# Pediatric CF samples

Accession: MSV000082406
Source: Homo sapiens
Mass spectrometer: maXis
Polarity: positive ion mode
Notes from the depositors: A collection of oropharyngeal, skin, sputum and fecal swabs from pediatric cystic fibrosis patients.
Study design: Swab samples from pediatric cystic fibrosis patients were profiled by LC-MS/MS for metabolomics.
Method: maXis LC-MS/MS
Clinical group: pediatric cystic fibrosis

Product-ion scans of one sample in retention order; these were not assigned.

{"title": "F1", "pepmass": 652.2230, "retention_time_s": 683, "mass_to_charge": [649.523, 648.774, 339.106, 338.107, 337.104, 255.229, 227.199], "rel": [2, 2, 3, 25, 100, 5, 4]}

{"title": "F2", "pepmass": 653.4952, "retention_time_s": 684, "mass_to_charge": [653.495, 367.223, 339.110, 338.106, 337.102], "rel": [63, 3, 5, 27, 100]}

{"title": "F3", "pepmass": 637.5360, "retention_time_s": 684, "mass_to_charge": [637.533, 635.518, 634.495, 621.399, 599.460, 533.349, 448.296, 409.262, 366.368, 355.282, 337.101, 327.229, 327.192, 325.200, 285.263, 283.257, 235.209, 115.072], "rel": [100, 28, 3, 2, 3, 2, 2, 2, 2, 3, 4, 2, 2, 8, 5, 2, 2, 2]}

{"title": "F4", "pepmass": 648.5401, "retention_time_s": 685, "mass_to_charge": [621.418, 563.388, 505.336, 503.314, 467.309, 447.287, 438.786, 437.281, 389.252, 371.238, 351.223, 338.107, 337.102, 331.207, 283.260, 255.229, 227.198, 117.085], "rel": [6, 4, 7, 3, 3, 4, 3, 4, 8, 5, 4, 14, 100, 3, 5, 16, 14, 3]}

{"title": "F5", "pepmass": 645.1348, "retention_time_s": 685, "mass_to_charge": [643.478, 621.419, 563.371, 505.330, 467.302, 447.288, 409.265, 389.253, 309.277, 255.231, 233.173, 227.197, 215.141, 186.120, 175.129, 157.118, 117.086, 115.071], "rel": [83, 70, 78, 78, 40, 90, 37, 64, 35, 41, 82, 45, 55, 47, 77, 53, 100, 57]}

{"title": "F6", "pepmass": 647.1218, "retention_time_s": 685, "mass_to_charge": [645.466, 621.419, 563.373, 506.334, 505.334, 448.298, 447.290, 389.251, 387.229, 337.102, 291.212, 273.185, 255.229, 233.171, 227.196, 175.129, 157.118, 117.086], "rel": [9, 16, 23, 8, 22, 9, 27, 17, 9, 100, 15, 9, 16, 26, 18, 19, 15, 31]}

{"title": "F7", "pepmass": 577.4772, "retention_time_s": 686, "mass_to_charge": [577.479, 575.452, 517.363, 365.134, 337.097, 322.245, 321.235, 319.222, 305.174, 295.311, 261.108, 228.202, 227.197, 183.096, 133.078, 119.080, 105.067, 101.058], "rel": [54, 31, 6, 16, 13, 6, 8, 9, 5, 18, 7, 17, 100, 24, 6, 7, 5, 6]}

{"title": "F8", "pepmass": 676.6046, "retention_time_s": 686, "mass_to_charge": [674.502, 673.502, 395.256, 391.231, 390.227, 389.259, 389.218, 366.135, 365.134, 337.101, 333.199, 309.274, 307.256, 284.263, 283.259, 183.090], "rel": [3, 5, 3, 2, 4, 2, 2, 14, 100, 53, 2, 2, 3, 4, 48, 3]}

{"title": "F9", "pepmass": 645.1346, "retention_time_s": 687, "mass_to_charge": [643.485, 622.421, 621.415, 619.402, 564.379, 563.377, 505.334, 447.292, 438.286, 409.266, 389.246, 380.241, 291.216, 233.172, 186.123, 175.129, 157.118, 117.087], "rel": [34, 26, 70, 29, 24, 55, 55, 100, 25, 33, 49, 24, 29, 68, 38, 73, 33, 50]}

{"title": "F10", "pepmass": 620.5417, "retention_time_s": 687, "mass_to_charge": [617.532, 319.187, 307.187, 255.225, 228.199, 227.197, 211.091, 195.100], "rel": [2, 5, 6, 2, 14, 100, 3, 3]}

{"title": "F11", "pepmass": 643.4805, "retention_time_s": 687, "mass_to_charge": [643.479, 641.502, 621.420, 619.415, 563.375, 505.334, 448.291, 447.290, 438.288, 389.251, 380.244, 302.209, 273.188, 233.171, 186.122, 175.130, 157.120, 117.086], "rel": [65, 27, 47, 21, 53, 79, 27, 90, 27, 59, 31, 23, 23, 77, 29, 100, 21, 32]}

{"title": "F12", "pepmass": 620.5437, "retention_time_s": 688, "mass_to_charge": [620.551, 618.507, 320.192, 319.186, 307.186, 255.230, 228.201, 227.197, 195.101], "rel": [4, 3, 4, 4, 7, 2, 14, 100, 2]}

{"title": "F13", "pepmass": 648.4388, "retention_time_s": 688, "mass_to_charge": [648.439, 645.480, 621.419, 563.370, 505.336, 467.304, 447.290, 438.282, 409.264, 389.247, 371.237, 338.105, 337.102, 291.211, 273.182, 233.171, 175.128, 117.087], "rel": [20, 4, 8, 7, 10, 5, 11, 6, 5, 8, 4, 11, 100, 4, 5, 5, 5, 5]}

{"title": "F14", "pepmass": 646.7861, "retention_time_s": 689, "mass_to_charge": [622.417, 621.415, 563.374, 505.333, 467.301, 447.291, 438.283, 409.264, 389.248, 337.101, 291.216, 233.172, 215.143, 186.121, 175.129, 157.116, 117.085, 115.070], "rel": [39, 71, 70, 100, 35, 93, 37, 40, 71, 96, 29, 86, 31, 70, 81, 33, 70, 36]}

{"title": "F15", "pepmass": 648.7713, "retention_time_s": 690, "mass_to_charge": [648.774, 621.419, 563.376, 505.334, 467.306, 448.295, 447.288, 438.284, 409.265, 389.243, 380.239, 351.227, 338.110, 337.102, 233.171, 215.143, 175.130, 117.087], "rel": [16, 8, 6, 7, 5, 4, 11, 6, 4, 5, 4, 4, 12, 100, 4, 5, 6, 7]}

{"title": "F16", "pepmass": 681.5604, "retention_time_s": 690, "mass_to_charge": [681.563, 679.542, 401.225, 367.138, 366.136, 365.133, 338.105, 337.102, 297.170], "rel": [35, 8, 6, 2, 25, 100, 9, 47, 3]}

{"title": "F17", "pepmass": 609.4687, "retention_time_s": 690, "mass_to_charge": [609.467, 607.530, 607.477, 554.367, 471.383, 337.099, 328.231, 327.192, 317.871, 309.274, 281.248, 255.222, 217.156, 211.096, 198.138, 158.963, 150.131, 145.100], "rel": [100, 4, 4, 2, 3, 2, 2, 6, 1, 2, 2, 2, 2, 2, 2, 2, 2, 2]}

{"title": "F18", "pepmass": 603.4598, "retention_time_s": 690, "mass_to_charge": [603.458, 601.478, 600.483, 366.146, 365.133, 347.218, 321.201, 320.186, 319.187, 317.176, 302.177, 283.260, 261.107, 256.229, 255.229, 228.200, 227.197, 147.116], "rel": [50, 20, 7, 8, 16, 6, 6, 30, 100, 12, 7, 9, 6, 7, 89, 17, 66, 7]}

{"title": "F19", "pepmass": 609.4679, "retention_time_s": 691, "mass_to_charge": [609.468, 607.479, 607.338, 583.862, 525.428, 520.578, 337.105, 327.192, 309.276, 299.161, 241.156, 226.949, 207.126, 204.928, 179.105, 177.123, 139.083, 95.035], "rel": [100, 4, 1, 2, 2, 1, 6, 3, 1, 3, 3, 2, 1, 1, 2, 2, 1, 2]}

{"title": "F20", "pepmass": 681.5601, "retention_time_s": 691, "mass_to_charge": [681.562, 679.544, 401.231, 367.138, 366.137, 365.135, 338.104, 337.102, 93.068], "rel": [40, 5, 3, 3, 24, 100, 9, 47, 2]}

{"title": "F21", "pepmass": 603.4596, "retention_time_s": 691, "mass_to_charge": [603.457, 601.479, 601.440, 365.133, 337.111, 320.190, 319.186, 305.174, 302.186, 284.263, 283.264, 261.108, 256.230, 255.229, 228.202, 227.198, 199.166, 111.073], "rel": [33, 10, 13, 35, 5, 24, 100, 7, 7, 8, 9, 7, 14, 72, 6, 64, 8, 6]}

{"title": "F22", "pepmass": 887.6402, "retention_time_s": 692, "mass_to_charge": [887.648, 885.734, 885.677, 885.634, 883.627, 669.533, 557.419, 549.426, 543.379, 479.357, 363.267, 309.271, 228.200, 193.121, 191.096, 121.098, 117.089, 107.079], "rel": [100, 13, 17, 17, 16, 9, 10, 14, 12, 11, 10, 10, 10, 14, 11, 11, 10, 9]}

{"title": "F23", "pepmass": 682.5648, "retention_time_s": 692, "mass_to_charge": [682.568, 680.543, 679.545, 679.501, 443.347, 401.234, 371.212, 367.141, 366.140, 365.134, 361.235, 339.108, 338.104, 337.103, 243.094], "rel": [30, 6, 7, 2, 2, 5, 2, 10, 38, 100, 3, 5, 11, 39, 3]}

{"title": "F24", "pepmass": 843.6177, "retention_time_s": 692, "mass_to_charge": [843.616, 841.922, 841.633, 841.581, 737.517, 682.630, 664.634, 601.441, 584.899, 531.420, 529.413, 527.405, 469.245, 438.784, 365.133, 304.269, 226.953, 151.111], "rel": [100, 10, 16, 24, 11, 9, 16, 8, 7, 10, 7, 15, 7, 8, 14, 7, 11, 7]}

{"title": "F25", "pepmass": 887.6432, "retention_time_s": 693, "mass_to_charge": [887.638, 885.731, 885.629, 884.690, 884.620, 852.692, 683.405, 628.407, 577.498, 485.396, 420.249, 284.267, 283.260, 246.113, 231.128, 227.200, 215.173, 101.056], "rel": [100, 11, 20, 22, 10, 8, 8, 7, 7, 10, 9, 11, 16, 7, 8, 8, 11, 7]}

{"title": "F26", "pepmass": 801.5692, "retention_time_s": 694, "mass_to_charge": [801.579, 799.599, 795.543, 621.418, 506.349, 505.342, 447.293, 337.105, 291.212, 273.184, 244.164, 233.171, 215.163, 215.144, 175.129, 157.119, 117.086, 115.071], "rel": [66, 100, 32, 51, 26, 33, 44, 34, 51, 27, 26, 74, 26, 23, 63, 50, 50, 50]}

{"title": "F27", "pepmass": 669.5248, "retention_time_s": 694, "mass_to_charge": [669.522, 667.497, 666.575, 649.111, 648.777, 648.437, 599.460, 389.221, 387.250, 386.229, 385.234, 366.136, 365.134, 343.213, 326.198, 289.162, 243.172, 216.918], "rel": [100, 21, 40, 12, 9, 28, 22, 10, 18, 12, 17, 14, 42, 11, 7, 8, 8, 10]}

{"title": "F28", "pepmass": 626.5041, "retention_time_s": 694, "mass_to_charge": [626.504, 623.506, 345.196, 343.228, 341.207, 327.233, 325.196, 323.253, 317.170, 315.156, 309.274, 295.185, 195.100, 183.097, 167.103, 151.106, 149.090, 139.072], "rel": [100, 8, 8, 7, 7, 8, 6, 6, 59, 7, 9, 7, 25, 8, 16, 11, 13, 8]}

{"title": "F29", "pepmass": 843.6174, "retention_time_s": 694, "mass_to_charge": [843.615, 841.908, 841.597, 840.666, 777.589, 708.568, 683.649, 682.646, 665.635, 664.620, 547.411, 381.755, 365.136, 337.103, 283.258, 265.151, 263.216, 226.944], "rel": [100, 4, 16, 5, 5, 4, 9, 8, 6, 12, 5, 4, 7, 5, 8, 5, 4, 5]}

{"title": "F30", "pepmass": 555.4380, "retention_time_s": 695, "mass_to_charge": [555.435, 552.628, 273.148, 270.145, 269.150, 244.133, 243.132, 177.112, 175.150, 155.144, 151.163, 147.114, 124.079, 121.096, 109.093, 107.079, 101.048, 93.067], "rel": [58, 9, 17, 7, 9, 15, 100, 7, 9, 7, 7, 10, 7, 8, 7, 10, 6, 11]}

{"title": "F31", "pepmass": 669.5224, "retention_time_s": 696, "mass_to_charge": [669.521, 667.500, 666.574, 648.439, 648.101, 600.477, 599.463, 389.234, 387.249, 386.236, 385.230, 383.221, 381.206, 365.131, 343.219, 337.107, 311.292, 279.195], "rel": [100, 28, 51, 26, 28, 21, 26, 13, 29, 15, 49, 18, 14, 48, 44, 16, 14, 14]}

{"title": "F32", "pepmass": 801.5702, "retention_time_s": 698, "mass_to_charge": [799.589, 798.598, 795.553, 738.495, 737.493, 679.469, 505.337, 496.327, 467.810, 447.308, 273.186, 233.171, 215.159, 215.138, 186.117, 175.129, 157.120, 117.086], "rel": [100, 13, 14, 10, 13, 13, 16, 13, 10, 20, 9, 26, 11, 9, 9, 16, 13, 24]}

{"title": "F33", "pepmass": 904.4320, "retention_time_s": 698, "mass_to_charge": [904.436, 902.454, 901.954, 901.461, 601.364, 515.289, 471.254, 339.186, 295.159, 251.130, 233.120, 207.105, 189.089, 177.110, 163.073, 147.046, 133.082, 119.048], "rel": [57, 22, 35, 30, 15, 15, 17, 23, 16, 35, 25, 100, 28, 35, 16, 23, 100, 32]}

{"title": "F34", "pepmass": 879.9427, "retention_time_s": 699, "mass_to_charge": [879.937, 877.659, 877.623, 557.321, 515.280, 513.307, 469.282, 383.213, 295.155, 251.127, 233.121, 207.101, 189.087, 177.107, 163.075, 133.081, 119.047, 89.056], "rel": [44, 22, 19, 17, 19, 20, 16, 42, 35, 66, 18, 84, 19, 40, 57, 100, 33, 17]}

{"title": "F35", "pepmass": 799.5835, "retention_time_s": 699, "mass_to_charge": [799.588, 797.625, 797.583, 796.540, 795.538, 737.513, 622.426, 621.413, 563.381, 505.337, 447.301, 349.258, 291.212, 273.191, 233.174, 215.139, 175.130, 157.120], "rel": [100, 15, 17, 17, 19, 13, 10, 14, 11, 15, 15, 11, 10, 13, 18, 13, 23, 15]}

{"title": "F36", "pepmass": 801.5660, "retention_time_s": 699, "mass_to_charge": [801.573, 799.589, 795.538, 680.460, 621.417, 563.377, 505.340, 389.250, 291.213, 277.216, 233.167, 204.155, 186.120, 175.128, 159.134, 158.122, 157.116, 117.088], "rel": [17, 100, 23, 10, 10, 13, 15, 19, 11, 14, 22, 10, 16, 40, 12, 10, 17, 22]}

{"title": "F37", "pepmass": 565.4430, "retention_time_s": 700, "mass_to_charge": [565.442, 563.566, 563.430, 562.559, 325.197, 295.144, 283.163, 282.281, 281.292, 250.256, 216.929, 173.097, 160.117, 145.101, 119.087, 108.085, 107.112, 105.063], "rel": [100, 19, 10, 11, 6, 7, 18, 12, 23, 7, 6, 8, 7, 6, 15, 6, 6, 6]}

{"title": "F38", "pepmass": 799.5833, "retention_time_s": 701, "mass_to_charge": [799.587, 797.625, 797.587, 795.540, 737.491, 679.462, 621.415, 467.311, 447.299, 438.294, 407.298, 291.214, 244.165, 233.174, 186.126, 175.130, 157.117, 117.084], "rel": [100, 19, 21, 22, 17, 15, 15, 17, 14, 19, 12, 13, 18, 31, 13, 38, 19, 19]}

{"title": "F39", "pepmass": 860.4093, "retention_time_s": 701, "mass_to_charge": [860.411, 857.931, 857.618, 601.359, 557.331, 427.234, 425.248, 381.227, 295.153, 277.145, 251.128, 207.101, 177.107, 163.075, 147.044, 133.081, 119.047, 89.055], "rel": [41, 25, 21, 21, 22, 24, 26, 23, 24, 22, 65, 53, 52, 100, 44, 69, 45, 46]}

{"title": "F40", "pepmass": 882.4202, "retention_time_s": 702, "mass_to_charge": [882.412, 880.699, 879.658, 568.449, 567.435, 557.328, 365.133, 233.116, 207.100, 189.089, 177.109, 164.074, 163.074, 147.044, 143.103, 133.081, 119.048, 89.057], "rel": [42, 20, 18, 25, 100, 24, 18, 21, 19, 23, 38, 22, 41, 43, 18, 47, 26, 19]}

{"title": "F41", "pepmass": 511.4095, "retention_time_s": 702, "mass_to_charge": [511.409, 509.457, 509.419, 365.127, 327.269, 315.109, 283.261, 261.103, 256.258, 228.141, 227.848, 227.137, 226.873, 173.125, 147.120, 145.095, 133.085, 121.062], "rel": [66, 4, 6, 7, 3, 3, 9, 4, 6, 25, 3, 100, 3, 4, 3, 3, 5, 4]}

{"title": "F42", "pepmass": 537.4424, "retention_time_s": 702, "mass_to_charge": [537.443, 535.401, 507.324, 473.361, 285.251, 282.277, 262.245, 234.224, 229.199, 228.203, 228.163, 228.134, 227.187, 227.140, 139.113, 135.116, 125.026], "rel": [100, 2, 2, 2, 2, 2, 5, 2, 2, 3, 2, 4, 2, 11, 3, 2, 2]}

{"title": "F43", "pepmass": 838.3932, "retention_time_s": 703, "mass_to_charge": [838.398, 836.413, 835.900, 835.418, 680.608, 513.313, 469.282, 383.202, 295.156, 251.128, 208.102, 207.103, 177.110, 175.129, 163.076, 147.044, 133.082, 119.048], "rel": [59, 42, 24, 27, 24, 38, 28, 32, 50, 86, 32, 100, 69, 39, 79, 65, 100, 50]}

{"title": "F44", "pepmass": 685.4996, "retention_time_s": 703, "mass_to_charge": [685.502, 683.556, 683.487, 682.562, 681.562, 501.391, 443.340, 403.245, 402.228, 401.228, 371.213, 365.134, 309.274, 280.273, 262.249, 195.126, 189.126, 93.071], "rel": [60, 12, 18, 25, 8, 7, 9, 31, 16, 100, 7, 5, 6, 6, 14, 6, 6, 7]}

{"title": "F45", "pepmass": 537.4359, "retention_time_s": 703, "mass_to_charge": [469.376, 333.278, 282.276, 280.257, 265.245, 262.250, 251.240, 248.124, 228.200, 228.144, 227.137, 203.184, 173.168, 171.994, 161.123, 139.083, 133.109, 111.112], "rel": [18, 16, 50, 14, 20, 22, 14, 21, 14, 28, 100, 15, 23, 22, 14, 16, 12, 12]}

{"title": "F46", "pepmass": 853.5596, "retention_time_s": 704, "mass_to_charge": [851.614, 850.695, 849.659, 513.410, 512.413, 511.408, 376.213, 366.140, 365.133, 263.157, 261.209, 251.123, 227.137, 213.151, 209.153, 207.099, 133.078, 119.046], "rel": [6, 3, 3, 3, 8, 34, 3, 14, 100, 4, 3, 3, 10, 4, 3, 3, 3, 3]}

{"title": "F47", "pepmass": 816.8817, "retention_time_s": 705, "mass_to_charge": [816.879, 814.408, 813.612, 469.288, 425.243, 295.156, 293.170, 252.129, 251.129, 227.196, 208.104, 207.102, 191.070, 177.110, 163.075, 133.081, 119.049, 89.055], "rel": [22, 15, 21, 17, 16, 28, 16, 21, 58, 17, 19, 100, 17, 42, 86, 61, 23, 19]}

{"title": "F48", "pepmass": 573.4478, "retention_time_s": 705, "mass_to_charge": [573.451, 365.140, 337.107, 318.208, 295.306, 291.194, 283.263, 263.161, 261.143, 255.223, 234.114, 233.114, 227.197, 219.203, 197.155, 194.121, 191.173, 147.011], "rel": [34, 4, 15, 4, 8, 8, 28, 5, 6, 8, 7, 30, 100, 5, 4, 4, 4, 4]}

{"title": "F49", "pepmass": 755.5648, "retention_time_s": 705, "mass_to_charge": [755.562, 753.828, 753.581, 753.464, 753.323, 752.823, 752.551, 751.576, 655.491, 563.386, 497.363, 469.289, 469.259, 445.233, 435.308, 319.222, 275.127, 255.230], "rel": [100, 5, 31, 5, 8, 8, 7, 5, 5, 4, 7, 13, 4, 5, 4, 4, 5, 5]}

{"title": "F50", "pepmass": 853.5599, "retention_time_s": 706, "mass_to_charge": [851.654, 851.595, 850.686, 849.693, 849.645, 648.459, 525.352, 512.418, 511.408, 510.393, 396.364, 395.362, 390.274, 366.141, 365.134, 337.099, 259.208, 155.096], "rel": [10, 12, 4, 6, 7, 5, 4, 8, 44, 5, 5, 7, 4, 31, 100, 9, 5, 4]}

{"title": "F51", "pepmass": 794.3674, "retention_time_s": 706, "mass_to_charge": [794.371, 792.593, 790.581, 513.311, 469.287, 425.259, 381.225, 295.156, 251.130, 207.101, 189.089, 177.108, 163.075, 159.097, 147.047, 133.081, 119.051, 89.054], "rel": [31, 100, 13, 21, 26, 15, 13, 15, 40, 46, 13, 12, 26, 17, 26, 36, 24, 20]}

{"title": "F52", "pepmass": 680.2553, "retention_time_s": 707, "mass_to_charge": [664.616, 367.145, 366.139, 365.134, 338.107, 337.102, 284.260, 283.259, 227.196], "rel": [2, 5, 22, 100, 8, 39, 2, 4, 3]}

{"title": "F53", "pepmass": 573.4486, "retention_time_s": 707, "mass_to_charge": [573.451, 571.484, 571.426, 365.329, 365.135, 337.104, 295.303, 291.195, 283.259, 263.158, 261.142, 261.106, 255.240, 233.115, 227.197, 195.116, 166.114, 163.076], "rel": [45, 6, 5, 4, 5, 16, 6, 11, 26, 8, 10, 24, 5, 16, 100, 5, 5, 4]}

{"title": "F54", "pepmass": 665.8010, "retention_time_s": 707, "mass_to_charge": [663.554, 619.412, 525.356, 467.803, 447.295, 409.267, 389.248, 371.242, 365.135, 337.101, 329.188, 302.203, 233.172, 227.198, 226.950, 186.127, 175.131, 117.087], "rel": [100, 11, 9, 9, 15, 14, 23, 11, 31, 8, 9, 11, 17, 11, 11, 8, 20, 9]}

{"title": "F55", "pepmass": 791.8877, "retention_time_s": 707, "mass_to_charge": [789.573, 563.371, 469.288, 446.235, 425.258, 381.228, 295.148, 293.182, 251.128, 244.164, 208.105, 207.100, 177.110, 163.076, 147.043, 133.082, 119.049, 115.075], "rel": [39, 27, 33, 26, 22, 20, 41, 20, 71, 40, 33, 50, 64, 100, 52, 41, 80, 21]}

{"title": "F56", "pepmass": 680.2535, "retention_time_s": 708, "mass_to_charge": [677.521, 367.138, 366.139, 365.134, 338.105, 337.103, 284.262, 283.260], "rel": [3, 2, 20, 100, 5, 46, 3, 10]}

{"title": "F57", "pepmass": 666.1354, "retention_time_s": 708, "mass_to_charge": [664.556, 663.549, 621.417, 563.376, 505.328, 503.314, 447.285, 438.291, 389.249, 387.236, 385.232, 365.133, 345.232, 233.173, 176.133, 175.131, 157.118, 135.113], "rel": [86, 100, 18, 23, 22, 13, 33, 18, 39, 12, 12, 31, 12, 37, 17, 16, 24, 16]}

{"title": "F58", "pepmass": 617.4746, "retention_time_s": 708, "mass_to_charge": [617.471, 615.492, 615.445, 614.483, 339.321, 337.107, 330.214, 319.192, 311.294, 310.283, 309.276, 306.171, 305.171, 303.157, 227.198, 195.132, 149.127, 111.040], "rel": [58, 6, 6, 6, 8, 6, 7, 12, 23, 19, 100, 11, 75, 6, 35, 6, 7, 6]}

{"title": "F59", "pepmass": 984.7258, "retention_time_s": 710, "mass_to_charge": [984.723, 981.786, 981.747, 980.759, 795.543, 503.378, 476.840, 389.276, 331.229, 300.232, 291.217, 273.184, 233.174, 186.122, 175.131, 159.135, 157.120, 117.086], "rel": [89, 31, 40, 31, 40, 30, 29, 50, 38, 34, 42, 52, 86, 31, 51, 47, 100, 53]}

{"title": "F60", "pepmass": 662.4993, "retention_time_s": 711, "mass_to_charge": [659.523, 659.474, 622.427, 621.420, 563.375, 447.290, 389.238, 351.232, 311.291, 310.282, 309.280, 273.179, 267.154, 233.172, 209.116, 175.131, 117.087, 115.070], "rel": [27, 27, 32, 49, 63, 31, 34, 23, 82, 38, 33, 29, 23, 92, 25, 86, 100, 25]}
